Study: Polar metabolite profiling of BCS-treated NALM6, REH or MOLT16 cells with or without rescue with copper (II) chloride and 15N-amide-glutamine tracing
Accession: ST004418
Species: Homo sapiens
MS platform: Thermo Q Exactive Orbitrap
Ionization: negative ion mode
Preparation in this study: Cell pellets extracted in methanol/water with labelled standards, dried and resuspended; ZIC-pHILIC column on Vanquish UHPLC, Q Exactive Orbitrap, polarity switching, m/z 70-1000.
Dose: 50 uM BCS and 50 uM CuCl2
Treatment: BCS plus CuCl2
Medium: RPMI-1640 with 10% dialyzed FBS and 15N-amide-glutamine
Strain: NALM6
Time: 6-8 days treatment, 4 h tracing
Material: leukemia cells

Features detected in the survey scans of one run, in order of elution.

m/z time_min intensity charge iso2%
759.761 19.18 2.3e5 - -
335.064 19.18 1.8e5 - -
401.088 19.18 1.7e5 - -
412.887 19.18 1.5e5 - -
522.864 19.20 3.7e5 - -
163.965 19.20 1.8e6 - -
944.021 19.20 4.9e5 - -
375.923 19.20 4.2e5 - -
767.747 19.20 4.0e5 - -
188.931 19.20 3.7e5 - -
372.894 19.20 3.1e5 - -
683.775 19.20 3.0e5 - -
122.973 19.20 2.5e5 - -
288.888 19.20 2.1e5 - -
417.862 19.20 2.0e5 - -
268.940 19.20 1.9e5 - -
667.283 19.20 1.8e5 - -
336.891 19.20 1.7e5 - -
403.877 19.20 1.6e5 - -
190.945 19.23 7.3e5 - -
803.070 19.23 4.1e5 - -
979.343 19.23 2.8e5 - -
268.910 19.23 1.6e5 - -
384.876 19.23 1.5e5 - -
229.024 19.25 4.6e5 - -
162.971 19.25 3.2e5 - -
878.710 19.25 2.3e5 - -
335.058 19.25 2.2e5 - -
295.036 19.25 2.2e5 - -
401.077 19.25 2.1e5 - -
228.914 19.25 2.0e5 - -
347.908 19.25 1.5e5 - -
228.843 19.28 2.9e5 - -
400.660 19.28 1.5e5 - -
825.061 19.30 3.5e5 - -
266.929 19.30 3.1e5 - -
102.990 19.30 2.1e5 - -
101.990 19.30 1.8e5 - -
895.703 19.32 2.2e5 - -
162.907 19.35 3.4e5 - -
122.974 19.35 2.6e5 - -
246.930 19.37 1.7e5 - -
817.399 19.37 1.6e5 - -
966.010 19.40 2.9e5 - -
874.047 19.40 1.7e5 - -
99.009 19.42 3.1e5 - -
931.025 19.42 1.7e5 - -
229.023 19.42 1.7e5 - -
896.037 19.42 1.6e5 - -
228.838 19.42 1.5e5 - -
162.905 19.45 2.0e5 - -
772.744 19.50 2.0e5 - -
200.959 19.52 2.1e5 - -
878.707 19.52 1.7e5 - -
808.060 19.52 1.5e5 - -
724.086 19.52 1.5e5 - -
852.710 19.54 2.6e5 - -
832.713 19.54 2.1e5 - -
830.051 19.54 1.9e5 - -
843.381 19.54 1.5e5 - -
640.781 19.57 3.9e5 1 -
693.763 19.57 3.7e5 1 -
726.749 19.57 3.6e5 - -
779.730 19.57 3.0e5 - -
746.746 19.57 3.0e5 1 -
799.727 19.57 2.8e5 1 -
885.694 19.57 2.0e5 - -
905.691 19.57 1.7e5 - -
620.784 19.59 3.6e5 1 -
673.767 19.59 4.3e5 1 -
946.664 19.59 3.2e5 - -
567.802 19.59 2.6e5 - -
587.799 19.59 2.3e5 - -
461.837 19.59 1.8e5 - -
807.714 19.59 1.8e5 - -
408.855 19.61 7.5e5 1 -
355.873 19.61 5.4e5 1 -
375.869 19.61 5.0e5 1 -
648.768 19.61 2.0e5 1 -
628.771 19.62 5.8e5 1 7
840.700 19.62 5.4e5 - -
734.736 19.62 4.2e5 - -
562.799 19.62 3.6e5 1 14
681.753 19.62 2.5e5 1 -
701.749 19.62 2.4e5 - -
595.785 19.62 2.1e5 1 -
787.717 19.62 1.9e5 - -
575.789 19.62 1.9e5 1 -
754.730 19.62 1.8e5 - -
416.842 19.64 1.9e6 1 6
456.835 19.64 9.0e5 1 -
689.740 19.64 1.7e5 1 -
656.754 19.64 1.5e5 1 -
310.878 19.64 2.3e6 1 7
350.871 19.64 1.7e6 1 5
522.807 19.64 5.8e5 1 -
856.674 19.64 2.7e5 - -
750.709 19.64 2.6e5 - -
962.639 19.64 1.8e5 - -
709.736 19.64 1.7e5 - -
